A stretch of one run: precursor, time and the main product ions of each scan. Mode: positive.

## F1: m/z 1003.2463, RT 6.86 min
> 1003.2417;100%
> 446.1192;32%
> 375.1039;27%
> 371.0985;26%
> 136.0500;21%
> 355.0661;16%
> 1000.2972;16%
> 727.1536;15%
> 287.0121;15%
> 378.9135;15%
> 505.0865;14%
> 850.8940;14%
> 1001.2606;13%
> 725.1648;13%

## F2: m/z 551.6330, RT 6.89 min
> 551.6333;100%
> 298.3504;37%
> 156.9518;19%
> 385.0787;17%
> 196.2057;15%
> 368.0499;15%
> 437.9315;14%
> 284.8881;14%
> 182.8881;14%
> 535.5182;14%
> 350.4005;13%
> 161.1193;13%
> 347.0310;12%
> 299.1006;12%

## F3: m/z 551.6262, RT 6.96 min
> 551.6332;100%
> 300.8581;9%
> 349.0120;7%
> 471.0314;7%
> 283.2766;7%
> 80.9454;7%
> 437.2204;7%
> 151.1523;7%
> 499.4678;6%
> 226.9486;6%
> 299.1250;6%
> 313.3286;6%
> 157.9127;6%
> 83.0212;6%

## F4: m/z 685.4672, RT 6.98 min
> 515.0597;100%
> 514.9667;90%
> 636.8269;84%
> 641.3599;84%
> 650.9019;80%
> 492.2578;78%
> 682.4589;76%
> 330.9462;73%
> 529.4038;73%
> 344.8802;71%
> 254.8264;67%
> 520.8154;67%
> 641.9799;67%
> 178.8908;65%

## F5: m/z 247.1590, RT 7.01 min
> 124.0868;100%
> 165.1194;12%
> 80.9469;8%
> 125.0916;8%
> 200.9750;7%
> 124.1135;5%
> 107.9669;5%
> 203.9076;4%
> 107.0833;4%

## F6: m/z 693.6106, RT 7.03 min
> 693.6193;100%
> 677.5866;9%
> 439.3262;9%
> 379.8998;8%
> 80.9459;7%
> 633.4180;7%
> 339.0739;5%
> 672.7876;5%
> 190.9947;5%
> 375.1400;5%
> 635.4725;5%
> 653.5499;5%
> 634.4002;4%
> 254.8253;4%

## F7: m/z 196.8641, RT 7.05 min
> 80.9466;100%
> 82.9446;17%
> 154.9345;15%
> 172.9465;13%
> 91.0515;13%
> 190.9528;9%
> 154.1125;8%
> 129.9880;7%
> 155.9359;6%
> 150.9734;6%
> 173.9469;6%
> 179.1253;6%
> 136.0899;6%
> 192.9523;6%

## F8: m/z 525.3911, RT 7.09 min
> 525.3969;100%
> 523.6047;33%
> 522.5948;29%
> 356.8841;15%
> 489.2496;13%
> 507.4088;13%
> 118.9737;12%
> 190.9029;11%
> 82.9446;10%
> 109.1024;9%
> 255.9214;9%
> 409.2977;9%
> 428.0146;9%
> 367.1812;9%

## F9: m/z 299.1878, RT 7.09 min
> 299.1866;100%
> 253.1786;29%
> 208.8723;16%
> 242.8608;14%
> 107.9662;13%
> 162.9986;12%
> 240.0379;9%
> 158.9604;8%

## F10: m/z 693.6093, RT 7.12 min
> 693.6146;100%
> 675.5983;13%
> 80.9460;7%
> 677.5971;7%
> 676.6005;7%
> 236.0069;6%
> 152.0797;5%
> 196.8638;5%
> 422.9701;5%
> 505.3888;5%
> 138.9096;4%
> 244.8759;4%
> 248.9459;4%
> 300.7912;4%

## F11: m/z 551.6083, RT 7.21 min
> 298.3466;100%
> 208.8906;55%
> 549.2883;52%
> 549.4799;48%
> 484.8864;47%
> 394.2280;45%
> 318.0611;42%
> 480.7415;42%
> 494.3031;41%
> 548.4292;39%
> 353.2741;38%
> 380.9648;38%
> 360.1755;36%
> 496.9044;36%

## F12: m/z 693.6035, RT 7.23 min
> 676.5958;100%
> 675.6099;78%
> 196.8683;65%
> 80.9468;62%
> 439.3214;58%
> 361.8821;56%
> 107.9639;54%
> 486.9876;52%
> 82.9437;44%
> 385.7844;44%
> 677.5880;44%
> 372.7362;42%
> 462.7079;41%
> 332.9501;40%

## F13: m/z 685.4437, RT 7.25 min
> 685.4370;100%
> 531.3555;11%
> 115.9634;8%
> 254.8270;8%
> 649.7787;8%
> 181.0828;8%
> 218.9137;8%
> 226.9534;8%
> 207.9118;7%
> 470.8801;7%
> 559.5177;7%
> 600.2421;7%
> 683.3339;7%
> 384.8766;7%

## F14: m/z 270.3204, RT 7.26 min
> 82.9413;100%
> 198.0854;56%
> 203.0637;41%
> 80.9459;40%
> 171.0855;37%

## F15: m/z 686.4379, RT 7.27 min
> 686.4448;100%
> 361.8575;18%
> 532.0735;18%
> 437.1898;16%
> 365.8616;15%
> 285.8361;14%
> 344.8732;14%
> 283.1053;13%
> 312.2324;13%
> 570.3979;13%
> 585.8548;13%
> 156.9936;12%
> 550.9824;12%
> 629.9846;12%

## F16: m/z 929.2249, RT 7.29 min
> 929.2213;100%
> 447.1300;17%
> 372.0915;16%
> 801.7631;12%
> 727.2454;12%
> 132.9855;11%
> 424.1158;11%
> 429.1011;10%
> 366.8461;9%
> 429.0715;9%
> 743.7057;9%
> 149.0405;9%
> 284.9993;9%
> 883.8517;9%

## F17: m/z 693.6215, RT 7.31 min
> 693.6190;100%
> 439.3110;16%
> 675.6042;12%
> 677.5980;9%
> 599.4645;8%
> 341.8944;6%
> 676.6093;6%
> 298.9730;6%
> 691.5016;6%
> 252.8783;5%
> 82.9458;5%
> 209.0798;5%
> 323.8463;5%
> 244.8345;5%

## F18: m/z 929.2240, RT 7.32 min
> 929.2137;100%
> 355.0789;17%
> 80.9479;14%
> 373.1030;13%
> 498.6910;10%
> 379.0728;10%
> 144.0058;9%
> 488.7812;9%
> 433.0649;9%
> 700.8543;9%
> 162.9977;8%
> 360.0247;8%
> 548.6931;8%
> 570.6718;8%

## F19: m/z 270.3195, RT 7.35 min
> 135.0052;100%
> 195.0779;89%
> 230.1040;84%
> 152.9941;82%
> 82.9432;68%
> 254.2515;64%
> 162.1032;55%
> 186.2225;52%
> 165.9670;48%

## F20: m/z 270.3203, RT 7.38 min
> 270.3171;100%
> 186.2234;11%
> 77.1035;8%
> 86.1041;8%
> 172.0872;8%
> 148.0788;8%
> 155.0406;7%
> 233.9552;7%

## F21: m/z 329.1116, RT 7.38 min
> 329.1151;100%
> 287.1065;14%
> 327.0950;14%
> 180.0466;14%
> 181.0506;13%
> 270.3192;13%
> 268.2180;12%
> 295.1360;11%
> 298.1103;11%
> 304.1169;11%
> 136.0211;11%
> 285.0807;11%
> 90.9745;10%
> 150.0802;10%

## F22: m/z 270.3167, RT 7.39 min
> 270.3183;100%
> 186.2243;8%
> 213.1174;6%
> 132.0551;6%
> 187.2295;5%
> 167.0327;5%
> 197.0833;5%
> 216.1604;4%
> 212.1238;4%
> 148.0873;4%
> 124.0830;3%

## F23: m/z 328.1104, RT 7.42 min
> 328.1117;100%
> 326.0987;73%
> 299.0694;19%
> 296.0514;19%
> 311.0673;18%
> 314.0918;17%
> 268.0549;13%
> 298.0468;11%
> 245.8678;10%
> 312.0724;10%
> 300.0752;9%
> 280.1109;9%
> 165.0140;8%
> 281.8981;8%

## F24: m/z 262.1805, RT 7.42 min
> 262.1830;100%
> 190.0846;14%
> 124.0878;13%
> 140.8591;13%
> 127.9395;12%
> 259.9342;11%
> 165.0943;10%
> 131.0510;10%
> 220.1697;9%
> 204.1388;8%
> 203.0195;5%

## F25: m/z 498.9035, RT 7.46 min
> 226.9527;100%
> 90.9743;40%
> 158.9663;22%
> 362.9347;14%
> 464.9496;10%
> 169.0432;9%
> 455.9660;9%
> 496.4552;8%
> 243.9519;7%
> 166.9294;7%
> 432.8701;7%
> 184.8888;7%
> 249.8515;7%
> 362.8634;6%

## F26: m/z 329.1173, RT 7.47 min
> 329.1145;100%
> 299.0679;49%
> 314.0958;42%
> 120.0777;25%
> 150.0921;23%
> 280.1121;22%
> 269.1382;16%
> 283.1275;15%
> 295.1422;15%
> 271.0720;14%
> 316.1062;13%
> 298.0503;12%
> 227.1309;11%
> 310.3232;11%

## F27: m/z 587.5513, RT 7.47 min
> 587.5537;100%
> 317.9071;25%
> 249.9128;9%
> 384.8498;9%
> 137.0589;6%
> 315.9054;6%
> 585.4380;6%
> 385.9015;6%
> 273.9387;6%
> 184.8881;5%
> 247.9190;5%
> 393.9303;5%
> 421.9514;5%
> 82.9404;4%

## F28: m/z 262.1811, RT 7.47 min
> 262.1827;100%
> 181.0051;10%
> 221.1729;7%
> 147.0837;5%
> 130.0539;5%
> 205.1110;5%
> 123.0406;4%
> 164.1127;3%
> 80.9457;3%
> 206.1213;3%
> 217.1546;3%
> 245.1557;3%

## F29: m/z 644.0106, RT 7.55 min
> 644.0099;100%
> 613.6899;13%
> 554.1754;11%
> 545.1210;10%
> 348.2370;9%
> 309.9319;9%
> 609.1345;9%
> 493.7534;8%
> 617.7305;8%
> 396.7355;7%
> 641.6780;7%
> 241.8601;7%
> 394.8332;6%
> 311.0122;6%

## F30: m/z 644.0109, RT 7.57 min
> 644.0096;100%
> 468.2569;12%
> 196.9038;11%
> 592.6684;10%
> 533.0009;9%
> 510.2877;8%
> 517.6945;7%
> 208.8807;7%
> 316.8635;6%
> 571.1639;6%
> 491.8414;6%
> 341.0201;6%
> 533.7651;6%
> 205.0278;6%

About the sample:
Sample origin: Homo sapiens
Instrument: maXis
Run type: standard
Data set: DrugMetabolism
Repository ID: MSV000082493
